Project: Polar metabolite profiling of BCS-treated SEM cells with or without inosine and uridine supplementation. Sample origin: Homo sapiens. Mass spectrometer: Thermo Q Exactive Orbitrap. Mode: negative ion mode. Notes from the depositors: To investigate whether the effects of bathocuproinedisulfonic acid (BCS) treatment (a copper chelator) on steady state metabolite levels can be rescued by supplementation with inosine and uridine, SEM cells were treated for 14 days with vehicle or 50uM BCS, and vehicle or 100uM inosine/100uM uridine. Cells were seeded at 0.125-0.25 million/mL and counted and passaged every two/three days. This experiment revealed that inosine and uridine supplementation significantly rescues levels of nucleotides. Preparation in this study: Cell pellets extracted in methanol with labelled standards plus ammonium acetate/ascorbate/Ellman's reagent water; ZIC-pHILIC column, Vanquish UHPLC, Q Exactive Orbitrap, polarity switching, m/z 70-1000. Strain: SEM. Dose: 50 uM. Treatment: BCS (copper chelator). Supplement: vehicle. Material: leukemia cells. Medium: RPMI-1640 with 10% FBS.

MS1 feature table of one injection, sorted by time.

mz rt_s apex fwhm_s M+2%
189.092 383 2.6e5 8 -
524.077 383 2.5e5 21 -
199.026 383 2.3e5 8 -
257.992 383 2.3e5 14 -
286.062 383 1.8e5 17 -
322.980 383 1.7e5 45 -
227.202 383 1.4e5 32 -
270.102 383 1.4e5 9 -
335.016 383 1.3e5 13 -
173.047 383 1.3e5 28 -
351.011 383 1.2e5 23 -
88.004 385 1.5e6 35 -
405.048 385 1.2e6 24 -
320.043 385 9.5e5 16 -
113.026 385 6.4e5 9 -
217.036 385 4.7e5 27 -
169.015 385 4.1e5 24 -
151.062 385 3.8e5 21 -
183.031 385 3.6e5 25 -
440.085 385 2.4e5 22 -
217.017 385 2.3e5 44 -
241.036 385 2.3e5 13 -
374.077 385 2.2e5 15 -
143.109 385 2.1e5 29 -
367.006 385 1.6e5 34 -
86.033 385 1.6e5 21 -
214.036 385 1.5e5 15 -
393.067 385 1.2e5 29 -
87.009 386 1.4e6 18 -
243.051 386 1.1e6 25 -
153.021 386 5.8e5 23 -
469.084 386 3.5e5 22 -
515.088 386 3.2e5 13 -
531.116 386 2.8e5 23 -
398.058 386 2.7e5 24 -
475.089 386 2.6e5 20 -
261.047 386 2.4e5 15 -
821.577 386 1.3e5 13 -
181.015 386 1.3e5 9 -
153.032 386 1.2e5 6 -
198.987 386 9.2e4 10 -
476.085 387 8.1e5 20 -
260.054 387 2.9e5 10 -
433.063 387 1.6e5 16 -
139.005 387 1.5e5 22 -
381.989 387 1.4e5 16 -
345.083 387 1.4e5 13 -
134.047 387 1.1e5 9 -
155.036 387 9.7e4 19 -
75.009 388 1.4e6 30 -
131.025 388 2.5e5 24 -
571.076 388 1.6e5 20 -
152.982 388 1.6e5 28 -
261.043 388 1.3e5 15 -
766.544 388 1.0e5 13 -
183.000 388 1.0e5 8 -
201.003 388 8.2e4 9 -
215.020 389 1.3e6 15 -
283.264 389 5.7e5 73 -
212.076 389 4.5e5 64 -
421.054 389 3.8e5 17 -
223.047 389 2.3e5 28 -
86.025 389 1.5e5 31 -
182.996 389 1.4e5 39 -
538.085 389 1.3e5 15 -
118.016 389 1.2e5 34 -
126.906 389 1.0e5 12 -
523.074 390 9.5e5 34 -
408.047 390 7.6e5 27 -
395.174 390 3.0e5 17 -
121.031 390 2.8e5 61 -
574.111 390 1.6e5 13 -
216.979 390 1.3e5 12 -
505.064 392 1.3e6 21 -
575.107 392 6.3e5 16 -
410.046 392 4.1e5 28 -
419.065 392 3.3e5 22 -
520.075 392 2.4e5 14 -
584.977 392 2.0e5 20 -
87.885 392 2.0e5 9 -
519.079 392 1.6e5 13 -
487.054 392 1.6e5 12 -
451.090 392 1.2e5 28 -
537.090 392 1.2e5 15 -
459.059 392 1.2e5 15 -
304.048 392 1.1e5 9 -
435.060 392 9.8e4 8 -
849.611 392 8.2e4 12 -
201.041 393 1.2e6 45 -
131.036 393 1.1e6 14 -
424.053 393 3.9e5 16 -
391.068 393 1.7e5 16 -
100.986 393 1.6e5 31 -
420.058 393 1.4e5 9 -
210.984 393 1.3e5 24 -
394.884 393 1.0e5 9 -
602.003 393 9.5e4 12 -
591.101 393 8.3e4 9 -
113.026 394 5.5e5 13 -
504.067 394 3.5e5 15 -
143.036 394 1.7e5 39 -
260.049 394 1.6e5 21 -
137.026 394 1.1e5 24 -
87.009 395 1.4e6 9 -
229.036 395 1.9e5 20 -
626.953 395 1.7e5 19 -
441.052 395 1.0e5 15 -
156.031 395 9.1e4 12 -
521.059 395 8.8e4 15 -
257.031 396 5.0e5 15 -
479.085 396 4.5e5 24 -
331.048 396 4.4e5 28 -
506.068 396 2.8e5 19 -
191.057 396 2.3e5 13 -
381.032 396 2.0e5 41 -
432.047 396 1.3e5 13 -
237.062 396 8.5e4 8 -
167.036 396 7.7e4 9 -
228.994 397 4.5e5 20 -
295.885 397 3.8e5 35 -
349.058 397 3.4e5 27 -
297.883 397 2.7e5 32 -
221.031 397 1.9e5 16 -
127.041 397 1.7e5 44 -
249.025 397 1.0e5 21 -
505.102 397 1.0e5 8 -
306.967 397 9.5e4 7 -
233.037 397 7.3e4 10 -
71.014 399 5.8e5 5 -
820.573 399 2.3e5 23 -
403.555 399 1.3e5 20 -
183.989 399 1.1e5 23 -
207.015 399 9.7e4 13 -
460.960 399 8.7e4 7 -
311.169 400 1.0e6 80 -
249.062 400 3.4e5 27 -
382.063 400 2.4e5 20 -
291.008 400 1.9e5 22 -
347.043 400 1.3e5 17 -
253.093 400 1.1e5 14 -
251.077 400 1.1e5 22 -
185.113 400 8.3e4 8 -
401.057 401 7.3e5 31 -
425.057 401 6.2e5 12 -
433.043 401 4.5e5 10 -
422.003 401 3.4e5 27 -
145.052 401 1.7e5 13 -
199.171 401 1.6e5 39 -
409.079 401 1.5e5 22 -
406.088 401 1.2e5 10 -
221.082 401 8.4e4 8 -
91.022 401 8.3e4 13 -
318.052 401 7.5e4 9 -
226.997 402 1.3e6 23 -
287.052 402 9.5e5 13 -
173.083 402 4.6e5 14 -
449.074 402 4.5e5 21 -
111.021 402 2.8e5 16 -
331.067 402 2.8e5 27 -
325.998 402 2.0e5 16 -
377.072 402 1.5e5 21 -
210.034 402 1.3e5 7 -
208.987 403 3.3e5 38 -
408.059 403 2.9e5 22 -
379.069 403 2.3e5 15 -
191.040 403 2.3e5 32 -
393.049 403 1.6e5 16 -
207.030 403 1.4e5 34 -
146.019 403 1.3e5 24 -
122.992 404 1.7e6 5 -
155.001 404 1.1e6 5 -
261.980 404 1.1e6 5 -
232.974 404 8.2e5 5 -
200.018 404 7.9e5 7 -
98.743 404 7.9e5 5 -
196.980 404 7.2e5 5 -
625.951 404 7.1e5 21 -
213.992 404 7.1e5 7 -
394.752 404 6.9e5 5 -
205.987 404 6.9e5 6 -
321.985 404 6.7e5 6 -
398.967 404 5.8e5 5 -
227.005 404 5.7e5 6 -
242.982 404 4.5e5 6 -
174.985 404 4.1e5 8 -
427.054 404 3.7e5 14 -
193.008 404 3.5e5 5 -
170.995 404 3.4e5 7 -
164.990 404 2.5e5 12 -
379.007 404 2.1e5 34 -
366.986 404 2.1e5 14 -
121.001 404 1.7e5 17 -
153.990 404 1.4e5 10 -
448.077 404 1.3e5 23 -
148.995 404 1.2e5 35 -
333.019 404 1.2e5 8 -
267.072 405 1.7e5 13 -
404.088 405 1.3e5 14 -
439.090 405 1.3e5 23 -
412.078 405 1.0e5 6 -
171.140 405 9.8e4 13 -
288.055 405 9.1e4 13 -
395.063 407 1.8e6 9 -
350.054 407 6.2e5 19 -
413.074 407 4.7e5 8 -
394.068 407 4.5e5 9 -
410.075 407 2.6e5 8 -
465.105 407 2.4e5 10 -
391.088 407 1.8e5 26 -
421.079 407 1.4e5 22 -
351.074 407 1.4e5 19 -
363.093 407 1.2e5 12 -
334.058 407 1.2e5 16 -
319.067 407 9.7e4 12 -
527.105 407 9.0e4 7 -
151.995 407 8.3e4 9 -
167.022 408 7.1e5 12 -
378.048 408 4.6e5 14 -
433.079 408 4.5e5 27 -
405.085 408 4.4e5 23 -
641.017 408 3.8e5 10 -
399.095 408 3.1e5 6 -
364.057 408 3.0e5 10 -
383.064 408 2.4e5 9 -
263.041 408 2.2e5 47 -
389.073 408 1.2e5 23 -
137.106 408 1.2e5 29 -
338.973 408 8.9e4 19 -
157.125 409 3.0e5 46 -
256.237 409 2.8e5 53 -
848.606 409 1.5e5 36 -
323.079 409 1.5e5 12 -
132.869 409 1.4e5 15 -
368.088 409 1.3e5 8 -
249.042 410 1.2e6 13 -
338.078 410 8.6e5 10 -
369.085 410 6.2e5 7 -
248.046 410 2.5e5 17 -
184.980 410 1.3e5 12 -
219.015 410 7.3e4 6 -
365.053 411 1.2e6 9 -
366.073 411 8.4e5 13 -
277.037 411 7.3e5 13 -
467.085 411 2.3e5 28 -
136.042 411 1.7e5 42 -
276.041 411 1.7e5 12 -
152.037 411 1.5e5 43 -
239.004 411 1.4e5 8 -
165.021 411 1.4e5 34 -
134.866 411 1.3e5 8 -
151.982 412 2.7e5 20 -
846.591 412 1.4e5 35 -
109.042 412 1.0e5 14 -
791.944 414 6.3e5 8 -
134.988 414 4.2e5 22 -
201.052 414 3.1e5 20 -
351.038 414 2.2e5 14 -
98.025 414 2.1e5 81 -
178.993 414 1.9e5 38 -
96.009 414 1.3e5 22 -
308.066 415 1.6e6 15 -
135.025 415 1.1e6 9 -
135.072 415 6.7e5 6 -
135.023 415 5.2e5 13 -
163.080 415 5.2e5 15 -
106.997 415 2.6e5 16 -
354.057 415 2.1e5 22 -
397.063 415 1.2e5 9 -
316.991 416 1.6e6 14 -
477.069 416 4.2e5 44 -
373.062 416 4.0e5 21 -
312.172 416 3.0e5 35 -
264.061 416 2.0e5 17 -
338.051 416 1.8e5 27 -
664.118 416 1.6e5 15 -
205.160 416 1.5e5 32 -
248.973 416 1.5e5 6 -
161.027 416 1.3e5 15 -
211.002 417 1.2e6 12 -
71.014 417 9.7e5 17 -
356.055 417 4.8e5 17 -
342.021 417 2.8e5 14 -
271.067 417 2.8e5 13 -
362.053 417 2.5e5 7 -
184.962 417 2.4e5 15 -
379.088 417 2.1e5 45 -
163.048 417 2.0e5 19 -
306.905 417 1.7e5 19 -
353.037 417 1.4e5 7 -
100.008 417 1.4e5 8 -
487.039 418 8.5e5 13 -
338.062 418 8.0e5 21 -
313.023 418 6.8e5 15 -
105.009 418 5.8e5 15 -
307.029 418 5.8e5 19 -
446.990 418 5.0e5 15 -
307.034 418 4.4e5 17 -
351.003 418 2.8e5 12 -
169.009 418 2.5e5 15 -
335.016 418 2.5e5 15 -
357.056 418 2.2e5 8 -
203.038 418 1.9e5 7 -
144.032 418 1.4e5 69 -
117.021 419 1.6e6 23 -
103.008 419 4.8e5 8 -
101.005 419 4.0e5 19 -
394.009 419 3.4e5 17 -
277.943 419 2.9e5 42 -
185.970 419 2.8e5 10 -
363.094 419 1.8e5 28 -
72.993 419 1.7e5 20 -
257.030 419 1.5e5 15 -
291.053 421 1.0e6 22 -
299.062 421 8.4e5 13 -
396.971 421 7.1e5 9 -
515.034 421 6.9e5 13 -
335.064 421 5.0e5 25 -
335.026 421 4.2e5 14 -
459.044 421 3.7e5 13 -
418.995 421 3.6e5 17 -
329.073 421 3.2e5 16 -
85.010 421 3.2e5 13 -
141.020 421 3.0e5 8 -
365.013 421 2.8e5 13 -
293.069 421 2.8e5 16 -
102.976 421 2.0e5 19 -
83.762 421 2.0e5 24 -
76.764 421 2.0e5 23 -
81.046 421 1.9e5 29 -
145.032 421 1.9e5 39 -
163.033 422 1.6e6 17 -
174.014 422 7.0e5 32 -
163.035 422 6.2e5 20 -
103.008 422 4.8e5 7 -
185.007 422 2.2e5 15 -
137.038 422 1.9e5 17 -
543.029 422 1.5e5 8 -
163.020 423 1.4e6 12 -
189.041 423 1.3e6 28 -
155.000 423 7.6e5 10 -
162.972 423 4.8e5 8 -
157.013 423 4.4e5 22 -
326.188 423 3.6e5 14 -
325.058 423 2.6e5 15 -
395.045 423 1.9e5 23 -
95.980 423 1.9e5 42 -
178.993 423 1.8e5 31 -
370.016 424 2.1e5 19 -
397.008 424 1.9e5 21 -
73.029 424 1.7e5 9 -
535.052 424 1.4e5 12 -
447.992 424 1.4e5 13 -
102.028 424 1.2e5 14 -
790.941 425 1.1e6 7 -
290.056 425 3.4e5 19 -
297.153 425 3.1e5 84 -
262.061 425 3.0e5 12 -
558.998 425 2.8e5 16 -
362.053 425 2.7e5 5 -
141.021 425 2.5e5 35 -
231.032 425 2.5e5 16 -
416.947 425 1.8e5 32 -
199.171 425 1.7e5 23 -
127.022 425 1.6e5 22 -
98.743 425 1.5e5 10 -
302.052 425 1.2e5 8 -
137.026 425 9.9e4 7 -
744.557 425 9.9e4 17 -
174.042 426 1.2e6 32 -
181.073 426 8.3e5 17 -
227.202 426 2.0e5 7 -
86.025 426 1.6e5 29 -
263.041 426 1.6e5 24 -
336.327 426 1.6e5 29 -
307.192 426 1.4e5 8 -
375.057 428 8.7e4 12 -
166.055 429 4.6e5 24 -
437.074 429 3.1e5 29 -
90.028 429 1.2e5 12 -
118.016 429 1.2e5 23 -
163.080 430 3.6e5 8 -
128.984 430 3.5e5 24 -
331.067 430 2.0e5 12 -
173.083 430 1.1e5 7 -
231.983 430 1.0e5 9 -
80.965 431 9.9e5 53 -
161.027 431 2.0e5 14 -
114.021 431 1.7e5 24 -
142.016 431 1.5e5 7 -
101.061 431 1.1e5 5 -
297.883 432 2.7e5 9 -
116.984 432 1.9e5 43 -
100.986 432 1.6e5 22 -
333.063 432 1.0e5 8 -
339.200 433 7.1e5 73 -
189.022 433 3.3e5 30 -
134.866 433 3.1e5 7 -
377.034 433 2.9e5 32 -
185.010 433 2.8e5 13 -
311.051 433 2.8e5 12 -
